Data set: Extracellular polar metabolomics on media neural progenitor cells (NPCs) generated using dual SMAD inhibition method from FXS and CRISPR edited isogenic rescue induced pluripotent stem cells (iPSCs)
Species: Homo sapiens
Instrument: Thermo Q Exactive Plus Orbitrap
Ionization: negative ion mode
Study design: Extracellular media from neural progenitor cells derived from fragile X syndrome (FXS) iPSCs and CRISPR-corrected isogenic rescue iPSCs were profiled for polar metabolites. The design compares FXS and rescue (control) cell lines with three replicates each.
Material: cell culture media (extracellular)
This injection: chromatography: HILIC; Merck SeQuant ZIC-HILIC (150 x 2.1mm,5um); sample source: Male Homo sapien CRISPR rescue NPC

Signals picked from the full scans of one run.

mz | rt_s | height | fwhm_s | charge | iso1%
74.992 | 667 | 4.3e5 | 17 | - | -
288.909 | 667 | 1.4e5 | 79 | - | -
104.034 | 667 | 7.9e4 | 101 | - | -
91.039 | 667 | 6.6e4 | 27 | - | -
80.964 | 668 | 5.6e5 | 29 | - | -
172.949 | 668 | 1.1e5 | 26 | - | -
166.017 | 668 | 7.9e4 | 6 | - | -
134.042 | 668 | 6.4e4 | 12 | - | -
164.071 | 668 | 5.8e4 | 16 | - | -
293.891 | 670 | 2.9e5 | 86 | - | -
94.976 | 670 | 1.6e5 | 13 | - | -
364.889 | 670 | 7.6e4 | 80 | - | -
148.014 | 670 | 7.3e4 | 9 | - | -
94.986 | 670 | 6.5e4 | 46 | - | -
211.073 | 671 | 1.4e5 | 30 | - | -
200.093 | 671 | 1.3e5 | 32 | - | -
176.046 | 671 | 9.9e4 | 29 | - | -
203.056 | 671 | 8.5e4 | 37 | - | -
157.013 | 671 | 8.2e4 | 69 | - | -
151.061 | 671 | 7.5e4 | 16 | - | -
132.983 | 671 | 7.4e4 | 81 | - | -
252.930 | 671 | 7.3e4 | 78 | - | -
96.044 | 671 | 7.2e4 | 43 | - | -
171.077 | 671 | 6.1e4 | 29 | - | -
311.902 | 672 | 2.2e5 | 86 | - | -
169.051 | 672 | 1.2e5 | 29 | - | -
204.088 | 672 | 1.1e5 | 13 | - | -
199.073 | 672 | 1.1e5 | 35 | - | -
243.100 | 672 | 1.1e5 | 24 | - | -
147.055 | 672 | 9.4e4 | 14 | - | -
118.003 | 672 | 8.8e4 | 17 | - | -
75.993 | 672 | 7.4e4 | 299 | - | -
371.869 | 672 | 7.3e4 | 82 | - | -
115.029 | 672 | 6.9e4 | 10 | - | -
152.034 | 672 | 5.9e4 | 52 | - | -
269.116 | 672 | 5.9e4 | 14 | - | -
134.041 | 674 | 7.6e4 | 25 | - | -
281.108 | 674 | 7.1e4 | 20 | - | -
173.046 | 677 | 3.1e5 | 45 | - | -
194.939 | 677 | 1.9e5 | 92 | - | -
